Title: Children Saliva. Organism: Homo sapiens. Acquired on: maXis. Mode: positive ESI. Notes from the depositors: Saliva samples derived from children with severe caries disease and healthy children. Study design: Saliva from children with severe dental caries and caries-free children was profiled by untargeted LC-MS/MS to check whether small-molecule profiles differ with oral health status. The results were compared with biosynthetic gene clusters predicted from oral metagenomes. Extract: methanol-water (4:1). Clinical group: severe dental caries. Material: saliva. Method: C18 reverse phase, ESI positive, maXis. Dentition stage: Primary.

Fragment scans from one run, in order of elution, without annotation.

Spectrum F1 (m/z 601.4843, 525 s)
| m/z | rel. int. |
|---|---|
| 164.9855 | 11 |
| 179.0000 | 29 |
| 180.9822 | 7 |
| 194.9947 | 23 |
| 195.9955 | 5 |
| 196.9736 | 7 |
| 197.0097 | 13 |
| 210.9902 | 8 |
| 213.0076 | 5 |
| 214.9884 | 6 |
| 229.0007 | 10 |
| 249.0746 | 5 |
| 267.0901 | 9 |
| 601.4852 | 100 |

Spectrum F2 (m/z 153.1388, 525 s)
| m/z | rel. int. |
|---|---|
| 112.0871 | 7 |
| 153.1394 | 100 |

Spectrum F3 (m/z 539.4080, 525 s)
| m/z | rel. int. |
|---|---|
| 101.0708 | 90 |
| 102.0761 | 22 |
| 137.0941 | 15 |
| 268.2542 | 16 |
| 281.2912 | 21 |
| 282.2782 | 100 |
| 283.2793 | 34 |
| 299.3094 | 20 |
| 412.3341 | 13 |
| 500.2745 | 13 |
| 537.4039 | 21 |
| 537.4418 | 42 |
| 537.4741 | 29 |
| 537.5406 | 30 |

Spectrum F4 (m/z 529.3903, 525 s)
| m/z | rel. int. |
|---|---|
| 94.0744 | 14 |
| 104.9922 | 17 |
| 311.2932 | 13 |
| 340.1073 | 15 |
| 343.1935 | 14 |
| 345.2050 | 19 |
| 359.1763 | 50 |
| 360.1737 | 15 |
| 383.2165 | 13 |
| 390.9699 | 13 |
| 415.2416 | 49 |
| 471.3076 | 22 |
| 527.3685 | 100 |
| 529.3890 | 61 |

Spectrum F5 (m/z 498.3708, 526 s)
| m/z | rel. int. |
|---|---|
| 159.0211 | 52 |
| 160.0264 | 4 |
| 215.0835 | 100 |
| 216.0847 | 13 |
| 256.1124 | 2 |
| 271.1456 | 56 |
| 272.1487 | 9 |
| 273.1508 | 2 |
| 312.1725 | 3 |
| 439.3327 | 50 |
| 440.3376 | 22 |
| 441.3362 | 3 |
| 475.3990 | 4 |
| 476.4017 | 4 |

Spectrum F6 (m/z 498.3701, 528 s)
| m/z | rel. int. |
|---|---|
| 109.1002 | 8 |
| 111.1142 | 8 |
| 153.0005 | 8 |
| 159.0195 | 48 |
| 165.1604 | 8 |
| 171.0111 | 9 |
| 215.0819 | 100 |
| 216.0885 | 16 |
| 271.1561 | 25 |
| 272.1454 | 9 |
| 439.3339 | 61 |
| 440.3302 | 9 |
| 475.3975 | 17 |
| 476.4102 | 8 |

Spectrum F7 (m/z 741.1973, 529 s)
| m/z | rel. int. |
|---|---|
| 149.0480 | 21 |
| 281.0521 | 71 |
| 299.0617 | 100 |
| 300.0613 | 24 |
| 341.0194 | 31 |
| 344.9720 | 21 |
| 355.0685 | 32 |
| 359.0293 | 24 |
| 415.0358 | 29 |
| 429.0893 | 54 |
| 503.1064 | 80 |
| 504.1050 | 25 |
| 505.1049 | 25 |
| 738.7849 | 63 |

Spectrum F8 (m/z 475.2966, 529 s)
| m/z | rel. int. |
|---|---|
| 137.0066 | 31 |
| 171.0175 | 30 |
| 239.1185 | 26 |
| 251.0476 | 94 |
| 252.0497 | 23 |
| 307.1061 | 75 |
| 363.1712 | 100 |
| 404.2034 | 35 |
| 419.2321 | 96 |
| 420.2362 | 35 |
| 421.2433 | 17 |
| 431.3508 | 20 |
| 473.3864 | 29 |
| 475.2923 | 89 |

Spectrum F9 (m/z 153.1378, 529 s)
| m/z | rel. int. |
|---|---|
| 126.9595 | 1 |
| 153.1387 | 100 |

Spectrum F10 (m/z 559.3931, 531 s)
| m/z | rel. int. |
|---|---|
| 83.0858 | 7 |
| 124.0867 | 10 |
| 299.2357 | 13 |
| 300.2376 | 7 |
| 335.1395 | 18 |
| 336.1410 | 9 |
| 341.3038 | 8 |
| 391.2057 | 42 |
| 447.2677 | 35 |
| 448.2657 | 16 |
| 449.2685 | 7 |
| 503.3256 | 100 |
| 504.3289 | 27 |
| 505.3263 | 9 |

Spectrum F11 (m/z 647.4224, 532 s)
| m/z | rel. int. |
|---|---|
| 98.9861 | 9 |
| 111.1166 | 5 |
| 121.0111 | 5 |
| 265.1534 | 5 |
| 289.0985 | 5 |
| 479.2336 | 11 |
| 480.2397 | 9 |
| 536.3030 | 6 |
| 591.3817 | 6 |
| 643.6040 | 6 |
| 644.5980 | 6 |
| 645.3649 | 11 |
| 645.5010 | 6 |
| 647.4175 | 100 |

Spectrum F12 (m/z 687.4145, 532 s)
| m/z | rel. int. |
|---|---|
| 117.0936 | 20 |
| 124.0879 | 12 |
| 173.1515 | 35 |
| 175.1357 | 11 |
| 211.2381 | 11 |
| 239.0110 | 11 |
| 406.3124 | 10 |
| 463.3742 | 11 |
| 471.2708 | 10 |
| 532.3207 | 11 |
| 643.5458 | 11 |
| 645.8045 | 14 |
| 648.0698 | 14 |
| 687.4180 | 100 |

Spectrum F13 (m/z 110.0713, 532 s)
| m/z | rel. int. |
|---|---|
| 83.0566 | 19 |
| 110.0715 | 100 |

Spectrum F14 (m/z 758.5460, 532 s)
| m/z | rel. int. |
|---|---|
| 224.9840 | 23 |
| 239.0021 | 100 |
| 240.0046 | 38 |
| 252.9827 | 47 |
| 254.9953 | 30 |
| 258.0101 | 19 |
| 323.0929 | 18 |
| 423.1839 | 22 |
| 491.2887 | 24 |
| 509.2951 | 44 |
| 510.3002 | 25 |
| 677.4919 | 74 |
| 678.4908 | 52 |
| 758.5446 | 50 |

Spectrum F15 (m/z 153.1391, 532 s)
| m/z | rel. int. |
|---|---|
| 152.0802 | 6 |
| 152.1095 | 5 |
| 153.1000 | 19 |
| 153.1373 | 100 |

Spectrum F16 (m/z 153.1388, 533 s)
| m/z | rel. int. |
|---|---|
| 110.0702 | 11 |
| 153.1369 | 100 |

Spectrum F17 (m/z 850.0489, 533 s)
| m/z | rel. int. |
|---|---|
| 117.0873 | 8 |
| 229.9182 | 8 |
| 231.1239 | 8 |
| 238.9653 | 9 |
| 256.0016 | 10 |
| 675.9780 | 20 |
| 806.5636 | 17 |
| 807.5455 | 10 |
| 807.9974 | 100 |
| 809.0065 | 24 |
| 847.5541 | 10 |
| 847.7418 | 11 |
| 847.9233 | 9 |
| 850.0491 | 27 |

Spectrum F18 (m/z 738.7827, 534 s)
| m/z | rel. int. |
|---|---|
| 83.0848 | 6 |
| 95.0873 | 7 |
| 152.0762 | 6 |
| 264.0501 | 8 |
| 299.0582 | 10 |
| 426.1591 | 6 |
| 433.2891 | 7 |
| 479.2418 | 6 |
| 536.2978 | 8 |
| 593.3702 | 8 |
| 668.5376 | 6 |
| 694.4885 | 6 |
| 700.6162 | 8 |
| 738.7835 | 100 |

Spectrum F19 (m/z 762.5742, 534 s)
| m/z | rel. int. |
|---|---|
| 178.9973 | 25 |
| 239.0048 | 100 |
| 240.0031 | 40 |
| 241.0132 | 25 |
| 281.1020 | 28 |
| 433.2959 | 26 |
| 491.2904 | 25 |
| 509.2928 | 56 |
| 601.4866 | 91 |
| 602.4840 | 46 |
| 677.4809 | 34 |
| 678.4819 | 38 |
| 745.5684 | 23 |
| 759.5566 | 22 |

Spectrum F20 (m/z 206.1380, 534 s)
| m/z | rel. int. |
|---|---|
| 163.1232 | 14 |
| 165.1109 | 11 |
| 188.1283 | 8 |
| 206.1350 | 100 |

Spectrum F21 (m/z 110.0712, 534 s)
| m/z | rel. int. |
|---|---|
| 80.9377 | 11 |
| 82.9361 | 14 |
| 110.0708 | 100 |

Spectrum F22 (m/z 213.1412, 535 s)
| m/z | rel. int. |
|---|---|
| 127.0371 | 17 |
| 147.0357 | 14 |
| 170.1878 | 14 |
| 213.1450 | 100 |

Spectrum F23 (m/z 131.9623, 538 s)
| m/z | rel. int. |
|---|---|
| 112.0177 | 9 |
| 121.9671 | 100 |
| 122.0932 | 3 |
| 131.9643 | 18 |

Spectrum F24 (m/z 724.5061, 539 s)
| m/z | rel. int. |
|---|---|
| 455.1936 | 14 |
| 493.2475 | 25 |
| 511.2611 | 35 |
| 549.3136 | 18 |
| 550.3104 | 15 |
| 567.3180 | 32 |
| 568.3284 | 14 |
| 605.3893 | 14 |
| 623.3760 | 41 |
| 624.3937 | 21 |
| 661.4431 | 23 |
| 679.4409 | 87 |
| 680.4473 | 23 |
| 724.5099 | 100 |

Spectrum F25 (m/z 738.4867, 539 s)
| m/z | rel. int. |
|---|---|
| 381.1206 | 13 |
| 383.1433 | 15 |
| 437.1854 | 14 |
| 439.1948 | 12 |
| 439.2200 | 12 |
| 455.1930 | 17 |
| 493.2505 | 13 |
| 495.2661 | 18 |
| 511.2586 | 35 |
| 567.3200 | 32 |
| 623.3818 | 27 |
| 679.4432 | 100 |
| 680.4485 | 38 |
| 681.4522 | 15 |

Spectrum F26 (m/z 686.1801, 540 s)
| m/z | rel. int. |
|---|---|
| 207.0306 | 17 |
| 223.0625 | 60 |
| 266.9954 | 29 |
| 281.0491 | 52 |
| 285.0070 | 22 |
| 297.0801 | 21 |
| 299.0595 | 52 |
| 341.0160 | 38 |
| 355.0695 | 69 |
| 356.0656 | 33 |
| 371.0984 | 44 |
| 372.1000 | 24 |
| 429.0870 | 25 |
| 686.1787 | 100 |

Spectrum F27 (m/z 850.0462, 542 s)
| m/z | rel. int. |
|---|---|
| 227.9191 | 8 |
| 239.0066 | 8 |
| 299.1819 | 8 |
| 299.9333 | 14 |
| 339.9359 | 8 |
| 563.9688 | 10 |
| 675.9696 | 12 |
| 789.9928 | 8 |
| 808.0033 | 100 |
| 809.0020 | 30 |
| 809.9956 | 8 |
| 846.7426 | 11 |
| 846.9350 | 13 |
| 850.0533 | 39 |

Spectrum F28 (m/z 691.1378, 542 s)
| m/z | rel. int. |
|---|---|
| 195.0932 | 12 |
| 298.0894 | 13 |
| 355.0681 | 16 |
| 358.0658 | 13 |
| 372.1045 | 21 |
| 373.1004 | 31 |
| 431.0905 | 14 |
| 601.0429 | 15 |
| 629.1044 | 12 |
| 632.3620 | 14 |
| 671.6074 | 15 |
| 688.1891 | 18 |
| 688.7427 | 13 |
| 691.1340 | 100 |

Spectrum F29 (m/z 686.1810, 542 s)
| m/z | rel. int. |
|---|---|
| 126.0855 | 15 |
| 207.0362 | 28 |
| 223.0605 | 35 |
| 264.0951 | 16 |
| 267.0016 | 16 |
| 281.0500 | 36 |
| 283.0448 | 16 |
| 299.0641 | 36 |
| 355.0727 | 82 |
| 356.0669 | 31 |
| 371.0991 | 100 |
| 372.1008 | 21 |
| 373.0976 | 21 |
| 686.1901 | 67 |

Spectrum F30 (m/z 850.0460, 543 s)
| m/z | rel. int. |
|---|---|
| 256.9911 | 9 |
| 300.0114 | 9 |
| 539.4176 | 8 |
| 543.9628 | 10 |
| 563.9742 | 12 |
| 577.5168 | 9 |
| 675.9800 | 17 |
| 808.0035 | 100 |
| 809.0113 | 22 |
| 809.9857 | 9 |
| 810.0513 | 8 |
| 847.5446 | 9 |
| 847.7642 | 9 |
| 850.0355 | 29 |

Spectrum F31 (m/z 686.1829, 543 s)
| m/z | rel. int. |
|---|---|
| 163.0500 | 16 |
| 223.0612 | 52 |
| 227.0338 | 14 |
| 265.0145 | 29 |
| 266.9996 | 22 |
| 297.0856 | 17 |
| 299.0649 | 25 |
| 340.9970 | 19 |
| 355.0715 | 100 |
| 356.0686 | 39 |
| 371.0986 | 35 |
| 447.0862 | 17 |
| 447.1087 | 15 |
| 683.4813 | 15 |

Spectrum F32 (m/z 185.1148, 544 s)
| m/z | rel. int. |
|---|---|
| 102.0916 | 29 |
| 117.9799 | 17 |
| 145.9527 | 23 |
| 162.9791 | 26 |
| 168.1375 | 15 |
| 172.9835 | 18 |
| 173.9884 | 15 |
| 185.1135 | 100 |

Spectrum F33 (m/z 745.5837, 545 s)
| m/z | rel. int. |
|---|---|
| 224.9890 | 33 |
| 225.9929 | 27 |
| 238.9721 | 13 |
| 239.0019 | 19 |
| 309.0831 | 27 |
| 323.0964 | 23 |
| 325.0782 | 17 |
| 327.0821 | 13 |
| 341.0991 | 15 |
| 393.1797 | 23 |
| 496.2853 | 14 |
| 677.4810 | 16 |
| 678.4897 | 12 |
| 745.5786 | 100 |

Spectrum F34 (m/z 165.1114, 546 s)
| m/z | rel. int. |
|---|---|
| 101.0971 | 25 |
| 124.0884 | 35 |
| 147.9321 | 5 |
| 165.1128 | 100 |

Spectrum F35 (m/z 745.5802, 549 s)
| m/z | rel. int. |
|---|---|
| 117.0786 | 12 |
| 175.1372 | 15 |
| 224.9869 | 41 |
| 238.9661 | 13 |
| 239.0052 | 22 |
| 254.9631 | 16 |
| 254.9960 | 47 |
| 256.9868 | 13 |
| 309.0979 | 17 |
| 323.1100 | 21 |
| 393.1785 | 13 |
| 577.3544 | 16 |
| 742.4918 | 12 |
| 745.5848 | 100 |

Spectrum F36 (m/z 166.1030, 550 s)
| m/z | rel. int. |
|---|---|
| 124.0889 | 63 |
| 126.0868 | 25 |
| 149.0968 | 29 |
| 166.0996 | 100 |

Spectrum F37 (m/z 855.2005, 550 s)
| m/z | rel. int. |
|---|---|
| 101.0985 | 30 |
| 137.1078 | 34 |
| 238.9715 | 30 |
| 250.9630 | 30 |
| 269.0230 | 37 |
| 282.0427 | 33 |
| 355.0749 | 46 |
| 357.0688 | 60 |
| 373.0941 | 39 |
| 446.1194 | 41 |
| 447.1122 | 36 |
| 533.4096 | 33 |
| 759.7070 | 31 |
| 855.1964 | 100 |

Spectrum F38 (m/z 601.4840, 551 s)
| m/z | rel. int. |
|---|---|
| 164.9852 | 16 |
| 178.9995 | 28 |
| 180.0016 | 7 |
| 180.9797 | 6 |
| 194.9949 | 14 |
| 213.0084 | 7 |
| 214.9842 | 6 |
| 228.9998 | 9 |
| 471.3034 | 11 |
| 531.4072 | 8 |
| 532.4082 | 9 |
| 583.4271 | 6 |
| 599.4299 | 5 |
| 601.4855 | 100 |

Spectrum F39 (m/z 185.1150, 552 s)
| m/z | rel. int. |
|---|---|
| 184.0690 | 3 |
| 184.1074 | 18 |
| 184.1760 | 20 |
| 185.1180 | 100 |

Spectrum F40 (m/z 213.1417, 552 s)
| m/z | rel. int. |
|---|---|
| 111.0366 | 30 |
| 127.0363 | 22 |
| 129.0476 | 20 |
| 158.0968 | 28 |
| 168.0711 | 3 |
| 195.1286 | 26 |
| 210.1197 | 10 |
| 213.1404 | 100 |

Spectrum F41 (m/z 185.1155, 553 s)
| m/z | rel. int. |
|---|---|
| 127.9749 | 6 |
| 132.9675 | 11 |
| 140.9985 | 9 |
| 161.9649 | 11 |
| 162.9869 | 9 |
| 185.1145 | 100 |

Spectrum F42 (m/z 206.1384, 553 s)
| m/z | rel. int. |
|---|---|
| 76.0755 | 20 |
| 102.0992 | 4 |
| 148.1188 | 20 |
| 170.1123 | 5 |
| 189.1354 | 17 |
| 206.1422 | 100 |

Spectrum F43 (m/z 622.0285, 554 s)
| m/z | rel. int. |
|---|---|
| 125.9888 | 3 |
| 175.1350 | 3 |
| 195.0035 | 3 |
| 229.9187 | 3 |
| 309.9515 | 3 |
| 333.9442 | 3 |
| 345.2197 | 3 |
| 402.1834 | 3 |
| 475.9930 | 4 |
| 477.9808 | 2 |
| 509.2509 | 3 |
| 540.0207 | 5 |
| 558.0067 | 3 |
| 622.0272 | 100 |

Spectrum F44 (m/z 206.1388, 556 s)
| m/z | rel. int. |
|---|---|
| 102.0564 | 14 |
| 148.0872 | 5 |
| 160.0938 | 10 |
| 206.1362 | 100 |

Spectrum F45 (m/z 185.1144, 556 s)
| m/z | rel. int. |
|---|---|
| 104.0540 | 12 |
| 158.1177 | 10 |
| 162.9880 | 40 |
| 167.0340 | 10 |
| 173.9899 | 17 |
| 185.1153 | 100 |

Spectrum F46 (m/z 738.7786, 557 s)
| m/z | rel. int. |
|---|---|
| 211.0254 | 6 |
| 258.0466 | 6 |
| 284.9142 | 5 |
| 289.1999 | 5 |
| 299.0712 | 5 |
| 325.1373 | 5 |
| 344.3273 | 6 |
| 344.9766 | 6 |
| 351.1940 | 6 |
| 404.0662 | 5 |
| 429.2931 | 5 |
| 639.3766 | 6 |
| 736.7706 | 16 |
| 738.7822 | 100 |

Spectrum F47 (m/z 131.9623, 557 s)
| m/z | rel. int. |
|---|---|
| 99.5138 | 13 |
| 100.5109 | 7 |
| 111.0221 | 10 |
| 121.9674 | 100 |
| 122.2702 | 3 |
| 131.9604 | 25 |

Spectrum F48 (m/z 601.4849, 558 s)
| m/z | rel. int. |
|---|---|
| 164.9868 | 11 |
| 178.9999 | 24 |
| 180.9797 | 6 |
| 181.9819 | 5 |
| 194.9918 | 13 |
| 196.9742 | 8 |
| 197.0121 | 5 |
| 199.0036 | 5 |
| 213.0043 | 6 |
| 229.0017 | 9 |
| 229.9924 | 5 |
| 249.0786 | 5 |
| 268.0919 | 5 |
| 601.4849 | 100 |

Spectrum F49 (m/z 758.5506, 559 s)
| m/z | rel. int. |
|---|---|
| 236.9877 | 19 |
| 238.9655 | 23 |
| 239.0028 | 70 |
| 240.0079 | 20 |
| 240.9978 | 23 |
| 252.9825 | 25 |
| 253.9871 | 18 |
| 255.0036 | 39 |
| 339.0965 | 24 |
| 425.1978 | 18 |
| 509.2983 | 17 |
| 677.4891 | 100 |
| 678.4890 | 28 |
| 758.5467 | 51 |

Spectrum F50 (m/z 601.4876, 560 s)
| m/z | rel. int. |
|---|---|
| 164.9868 | 10 |
| 178.9996 | 17 |
| 180.0046 | 5 |
| 180.9793 | 9 |
| 194.9966 | 18 |
| 196.9757 | 9 |
| 197.0125 | 7 |
| 198.9915 | 7 |
| 213.0049 | 12 |
| 215.9809 | 7 |
| 229.0037 | 6 |
| 267.0841 | 8 |
| 281.1014 | 6 |
| 601.4847 | 100 |

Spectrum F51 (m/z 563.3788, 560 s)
| m/z | rel. int. |
|---|---|
| 85.0989 | 6 |
| 97.0990 | 4 |
| 99.1150 | 5 |
| 102.9850 | 10 |
| 120.9953 | 100 |
| 123.1181 | 7 |
| 169.1944 | 5 |
| 277.2902 | 5 |
| 282.2815 | 8 |
| 289.1829 | 20 |
| 310.3142 | 10 |
| 431.3650 | 5 |
| 543.4747 | 5 |
| 561.4678 | 8 |

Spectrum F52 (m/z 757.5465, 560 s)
| m/z | rel. int. |
|---|---|
| 239.0033 | 100 |
| 252.9852 | 24 |
| 255.0002 | 23 |
| 271.0004 | 20 |
| 339.0893 | 29 |
| 341.1021 | 20 |
| 371.1047 | 20 |
| 407.1937 | 35 |
| 425.2015 | 26 |
| 509.2949 | 26 |
| 593.3906 | 27 |
| 677.4835 | 81 |
| 742.5217 | 31 |
| 757.5412 | 91 |

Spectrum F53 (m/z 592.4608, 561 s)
| m/z | rel. int. |
|---|---|
| 102.9879 | 10 |
| 111.1149 | 13 |
| 120.9913 | 16 |
| 123.1159 | 11 |
| 142.0709 | 10 |
| 237.0799 | 10 |
| 289.1887 | 29 |
| 309.3242 | 23 |
| 310.3155 | 53 |
| 311.3135 | 17 |
| 315.1741 | 13 |
| 327.3342 | 31 |
| 405.2800 | 26 |
| 592.4623 | 100 |

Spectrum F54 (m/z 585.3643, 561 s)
| m/z | rel. int. |
|---|---|
| 120.9955 | 8 |
| 161.1348 | 6 |
| 236.2545 | 5 |
| 267.2356 | 10 |
| 312.1979 | 7 |
| 313.1824 | 16 |
| 345.1543 | 23 |
| 346.1546 | 7 |
| 441.1886 | 6 |
| 582.4569 | 6 |
| 583.2867 | 5 |
| 583.4615 | 7 |
| 583.5262 | 6 |
| 585.3638 | 100 |

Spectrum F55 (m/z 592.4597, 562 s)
| m/z | rel. int. |
|---|---|
| 102.9823 | 16 |
| 120.9937 | 36 |
| 168.1781 | 17 |
| 184.0614 | 24 |
| 240.0949 | 20 |
| 241.0029 | 22 |
| 254.9942 | 20 |
| 256.2068 | 27 |
| 310.3102 | 100 |
| 313.2766 | 18 |
| 327.3349 | 25 |
| 365.2067 | 25 |
| 561.4810 | 20 |
| 592.4635 | 73 |

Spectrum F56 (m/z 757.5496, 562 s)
| m/z | rel. int. |
|---|---|
| 239.0040 | 99 |
| 254.9988 | 40 |
| 268.9760 | 38 |
| 270.9978 | 49 |
| 281.0542 | 32 |
| 285.0089 | 34 |
| 299.0633 | 49 |
| 323.0967 | 100 |
| 425.2044 | 42 |
| 509.2941 | 58 |
| 677.4828 | 82 |
| 678.4833 | 44 |
| 755.7217 | 33 |
| 757.5533 | 86 |

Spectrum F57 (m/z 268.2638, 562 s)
| m/z | rel. int. |
|---|---|
| 98.9860 | 100 |
| 140.1075 | 68 |
| 167.1396 | 95 |
| 169.1102 | 76 |
| 220.0974 | 78 |
| 226.9028 | 22 |
| 249.1763 | 70 |
| 266.2527 | 78 |

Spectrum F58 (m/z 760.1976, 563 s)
| m/z | rel. int. |
|---|---|
| 223.0644 | 38 |
| 239.0058 | 47 |
| 254.9954 | 41 |
| 266.9991 | 42 |
| 281.0513 | 56 |
| 299.0606 | 35 |
| 355.0709 | 85 |
| 371.1055 | 79 |
| 372.1021 | 40 |
| 509.2918 | 34 |
| 677.4843 | 42 |
| 678.4760 | 46 |
| 757.5490 | 42 |
| 760.1992 | 100 |

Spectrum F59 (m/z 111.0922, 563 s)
| m/z | rel. int. |
|---|---|
| 82.9337 | 13 |
| 111.0918 | 100 |

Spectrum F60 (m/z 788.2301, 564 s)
| m/z | rel. int. |
|---|---|
| 109.1048 | 32 |
| 125.0886 | 37 |
| 179.0009 | 31 |
| 195.9996 | 36 |
| 199.9706 | 29 |
| 210.9846 | 36 |
| 242.9799 | 35 |
| 255.0024 | 31 |
| 265.1930 | 30 |
| 677.4774 | 32 |
| 701.7583 | 41 |
| 769.6565 | 55 |
| 785.6614 | 37 |
| 788.2203 | 100 |

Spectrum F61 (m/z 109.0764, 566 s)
| m/z | rel. int. |
|---|---|
| 108.0524 | 63 |
| 109.0620 | 50 |
| 109.0762 | 100 |

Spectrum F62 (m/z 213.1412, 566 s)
| m/z | rel. int. |
|---|---|
| 140.0448 | 14 |
| 145.0397 | 17 |
| 190.0230 | 16 |
| 213.1429 | 100 |

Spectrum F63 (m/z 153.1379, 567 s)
| m/z | rel. int. |
|---|---|
| 118.9377 | 5 |
| 153.1393 | 100 |

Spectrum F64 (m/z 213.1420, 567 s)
| m/z | rel. int. |
|---|---|
| 97.0657 | 63 |
| 153.1593 | 100 |
| 187.0945 | 65 |
| 195.1297 | 43 |

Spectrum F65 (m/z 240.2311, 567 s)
| m/z | rel. int. |
|---|---|
| 114.0937 | 94 |
| 123.1177 | 64 |
| 130.9633 | 100 |
| 132.0781 | 53 |
| 172.9848 | 76 |
| 200.0942 | 55 |

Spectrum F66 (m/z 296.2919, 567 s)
| m/z | rel. int. |
|---|---|
| 109.1030 | 55 |
| 111.1189 | 100 |
| 185.1169 | 37 |
| 207.1354 | 41 |
| 249.2038 | 40 |
| 254.2956 | 41 |
| 255.1108 | 9 |
| 256.2601 | 42 |
| 280.2336 | 28 |
| 294.2812 | 39 |

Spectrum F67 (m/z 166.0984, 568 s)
| m/z | rel. int. |
|---|---|
| 148.0898 | 20 |
| 166.1001 | 100 |

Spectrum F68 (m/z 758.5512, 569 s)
| m/z | rel. int. |
|---|---|
| 239.0009 | 100 |
| 240.0062 | 46 |
| 252.9808 | 42 |
| 254.9990 | 55 |
| 255.9968 | 23 |
| 323.0984 | 63 |
| 324.0983 | 32 |
| 339.0966 | 34 |
| 425.1972 | 40 |
| 509.2962 | 47 |
| 659.4866 | 24 |
| 677.4805 | 75 |
| 678.4882 | 41 |
| 758.5528 | 77 |

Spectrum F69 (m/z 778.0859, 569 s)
| m/z | rel. int. |
|---|---|
| 113.0723 | 35 |
| 178.1360 | 24 |
| 239.0094 | 22 |
| 280.2604 | 23 |
| 371.1064 | 30 |
| 425.1979 | 36 |
| 510.2901 | 25 |
| 693.9937 | 100 |
| 694.2052 | 31 |
| 694.9932 | 55 |
| 736.0283 | 71 |
| 775.8067 | 33 |
| 776.5559 | 26 |
| 778.0807 | 32 |

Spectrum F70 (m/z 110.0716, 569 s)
| m/z | rel. int. |
|---|---|
| 109.0737 | 100 |
| 110.0676 | 61 |

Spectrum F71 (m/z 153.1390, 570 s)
| m/z | rel. int. |
|---|---|
| 136.0862 | 12 |
| 153.1401 | 100 |

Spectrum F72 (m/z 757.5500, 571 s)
| m/z | rel. int. |
|---|---|
| 239.0026 | 100 |
| 240.0110 | 12 |
| 252.9806 | 27 |
| 255.0004 | 31 |
| 256.9599 | 12 |
| 281.0524 | 11 |
| 341.0817 | 19 |
| 361.0414 | 12 |
| 425.1956 | 16 |
| 509.2914 | 20 |
| 593.3910 | 22 |
| 660.4802 | 12 |
| 677.4415 | 13 |
| 757.5540 | 41 |

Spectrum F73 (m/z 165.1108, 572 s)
| m/z | rel. int. |
|---|---|
| 124.0837 | 34 |
| 165.1144 | 100 |

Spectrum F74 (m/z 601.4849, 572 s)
| m/z | rel. int. |
|---|---|
| 164.9888 | 10 |
| 179.0037 | 27 |
| 180.0002 | 23 |
| 194.9971 | 17 |
| 197.0101 | 30 |
| 213.0130 | 21 |
| 214.0030 | 10 |
| 219.0311 | 11 |
| 229.0049 | 12 |
| 236.0176 | 9 |
| 252.0136 | 8 |
| 267.0854 | 9 |
| 528.4768 | 9 |
| 601.4854 | 100 |

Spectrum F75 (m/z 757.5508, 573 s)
| m/z | rel. int. |
|---|---|
| 239.0046 | 100 |
| 240.0045 | 24 |
| 254.9968 | 45 |
| 270.9901 | 33 |
| 272.0098 | 21 |
| 323.0979 | 19 |
| 339.1005 | 34 |
| 425.2005 | 54 |
| 509.3128 | 32 |
| 510.3039 | 33 |
| 677.4656 | 79 |
| 678.4869 | 36 |
| 679.4853 | 47 |
| 757.5475 | 72 |

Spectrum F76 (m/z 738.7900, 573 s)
| m/z | rel. int. |
|---|---|
| 173.1313 | 10 |
| 221.1926 | 10 |
| 388.3911 | 8 |
| 400.3926 | 9 |
| 433.2883 | 8 |
| 495.4703 | 9 |
| 526.5325 | 9 |
| 557.5699 | 10 |
| 584.3254 | 9 |
| 654.4725 | 11 |
| 693.4576 | 7 |
| 718.7404 | 8 |
| 725.4379 | 6 |
| 738.7870 | 100 |

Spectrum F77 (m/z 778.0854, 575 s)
| m/z | rel. int. |
|---|---|
| 213.0063 | 34 |
| 235.9533 | 28 |
| 239.0048 | 35 |
| 254.9935 | 31 |
| 303.1436 | 37 |
| 323.2336 | 32 |
| 409.9506 | 29 |
| 476.3138 | 47 |
| 523.4185 | 36 |
| 561.9570 | 31 |
| 693.9963 | 100 |
| 736.0385 | 44 |
| 757.5556 | 28 |
| 778.0961 | 57 |

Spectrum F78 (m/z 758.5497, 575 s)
| m/z | rel. int. |
|---|---|
| 81.0708 | 29 |
| 239.0030 | 100 |
| 240.9981 | 23 |
| 254.9977 | 57 |
| 323.1003 | 30 |
| 339.0946 | 24 |
| 407.2032 | 35 |
| 424.1812 | 25 |
| 425.1992 | 24 |
| 510.2840 | 30 |
| 660.4682 | 29 |
| 677.4814 | 58 |
| 679.4865 | 23 |
| 758.5457 | 38 |

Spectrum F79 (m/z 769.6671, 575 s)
| m/z | rel. int. |
|---|---|
| 108.0785 | 6 |
| 178.9992 | 21 |
| 179.9890 | 5 |
| 192.9889 | 6 |
| 194.9986 | 19 |
| 195.9947 | 6 |
| 213.0097 | 9 |
| 214.0154 | 7 |
| 214.9892 | 10 |
| 249.0808 | 9 |
| 383.7412 | 6 |
| 750.6465 | 6 |
| 767.0568 | 6 |
| 769.6699 | 100 |

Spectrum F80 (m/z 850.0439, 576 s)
| m/z | rel. int. |
|---|---|
| 129.1048 | 12 |
| 227.9362 | 10 |
| 236.9805 | 11 |
| 296.9550 | 10 |
| 316.9669 | 11 |
| 330.9932 | 17 |
| 429.9094 | 9 |
| 467.4016 | 11 |
| 552.0143 | 12 |
| 563.9727 | 10 |
| 582.3266 | 12 |
| 807.9957 | 100 |
| 809.0274 | 17 |
| 850.0376 | 14 |

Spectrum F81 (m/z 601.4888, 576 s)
| m/z | rel. int. |
|---|---|
| 81.0775 | 14 |
| 164.9847 | 24 |
| 176.9872 | 11 |
| 179.0032 | 45 |
| 194.9958 | 39 |
| 210.9935 | 13 |
| 229.0152 | 10 |
| 232.0101 | 11 |
| 249.0773 | 12 |
| 263.0916 | 11 |
| 268.0945 | 13 |
| 281.1093 | 11 |
| 342.2728 | 15 |
| 601.4835 | 100 |

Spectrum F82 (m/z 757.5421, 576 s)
| m/z | rel. int. |
|---|---|
| 239.0096 | 60 |
| 240.0067 | 25 |
| 240.9695 | 25 |
| 254.9990 | 56 |
| 256.0018 | 38 |
| 340.0915 | 26 |
| 340.1140 | 28 |
| 423.1760 | 29 |
| 425.2136 | 59 |
| 677.4923 | 89 |
| 679.4912 | 30 |
| 713.9665 | 26 |
| 755.6475 | 32 |
| 757.5511 | 100 |

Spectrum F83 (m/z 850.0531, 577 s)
| m/z | rel. int. |
|---|---|
| 175.1109 | 15 |
| 227.9352 | 9 |
| 236.9545 | 10 |
| 255.9951 | 10 |
| 284.9512 | 9 |
| 299.9308 | 11 |
| 337.9372 | 12 |
| 459.9982 | 11 |
| 461.9933 | 10 |
| 675.9703 | 31 |
| 676.0211 | 20 |
| 808.0037 | 100 |
| 809.0307 | 17 |
| 831.5762 | 9 |

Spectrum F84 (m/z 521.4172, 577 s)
| m/z | rel. int. |
|---|---|
| 114.1369 | 8 |
| 219.2090 | 7 |
| 279.2014 | 8 |
| 282.2336 | 5 |
| 299.0601 | 10 |
| 299.3439 | 6 |
| 464.2256 | 10 |
| 519.3533 | 4 |
| 521.4156 | 100 |

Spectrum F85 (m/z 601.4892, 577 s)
| m/z | rel. int. |
|---|---|
| 125.1315 | 50 |
| 164.9889 | 79 |
| 179.0039 | 74 |
| 194.9990 | 100 |
| 197.0189 | 75 |
| 206.0178 | 55 |
| 229.0030 | 53 |
| 283.2021 | 53 |
| 297.2819 | 69 |
| 352.1822 | 67 |
| 449.2886 | 58 |
| 542.4621 | 58 |
| 586.4125 | 52 |
| 599.5401 | 56 |

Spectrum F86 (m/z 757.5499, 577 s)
| m/z | rel. int. |
|---|---|
| 239.0067 | 98 |
| 240.0078 | 66 |
| 255.0038 | 36 |
| 255.9908 | 23 |
| 256.9930 | 23 |
| 284.2519 | 19 |
| 323.1014 | 40 |
| 341.0916 | 22 |
| 423.1912 | 42 |
| 509.2949 | 22 |
| 510.2925 | 30 |
| 677.4818 | 41 |
| 678.4866 | 21 |
| 757.5491 | 100 |

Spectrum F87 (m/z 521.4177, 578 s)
| m/z | rel. int. |
|---|---|
| 95.0834 | 7 |
| 223.0731 | 4 |
| 281.0534 | 3 |
| 518.3789 | 8 |
| 519.2957 | 3 |
| 521.4193 | 100 |

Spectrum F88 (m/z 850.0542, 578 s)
| m/z | rel. int. |
|---|---|
| 124.0839 | 26 |
| 181.1195 | 15 |
| 228.8994 | 19 |
| 284.9539 | 18 |
| 304.9096 | 16 |
| 310.9268 | 15 |
| 319.9363 | 16 |
| 345.3232 | 16 |
| 491.9547 | 22 |
| 563.9789 | 21 |
| 808.0023 | 100 |
| 808.0688 | 19 |
| 808.9914 | 39 |
| 850.0471 | 53 |

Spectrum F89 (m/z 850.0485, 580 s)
| m/z | rel. int. |
|---|---|
| 249.1522 | 11 |
| 412.0200 | 10 |
| 525.9625 | 9 |
| 543.9721 | 12 |
| 564.9671 | 10 |
| 584.9463 | 14 |
| 676.9934 | 12 |
| 701.4623 | 15 |
| 754.1794 | 14 |
| 808.0090 | 100 |
| 808.1050 | 15 |
| 808.9716 | 10 |
| 809.0173 | 9 |
| 850.0370 | 39 |

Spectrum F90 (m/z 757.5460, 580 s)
| m/z | rel. int. |
|---|---|
| 113.0704 | 48 |
| 239.0020 | 100 |
| 254.9621 | 47 |
| 254.9935 | 35 |
| 297.0496 | 34 |
| 323.1024 | 67 |
| 324.0897 | 35 |
| 339.0917 | 53 |
| 425.1998 | 36 |
| 509.2984 | 50 |
| 678.4800 | 72 |
| 742.5153 | 48 |
| 755.5972 | 40 |
| 757.5544 | 32 |

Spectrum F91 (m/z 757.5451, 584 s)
| m/z | rel. int. |
|---|---|
| 239.0075 | 100 |
| 240.0037 | 43 |
| 254.9995 | 62 |
| 270.9977 | 21 |
| 323.1001 | 31 |
| 339.0858 | 38 |
| 340.0785 | 21 |
| 358.0863 | 25 |
| 381.0970 | 19 |
| 407.1949 | 20 |
| 427.2030 | 32 |
| 677.5005 | 35 |
| 678.4754 | 21 |
| 757.5464 | 21 |
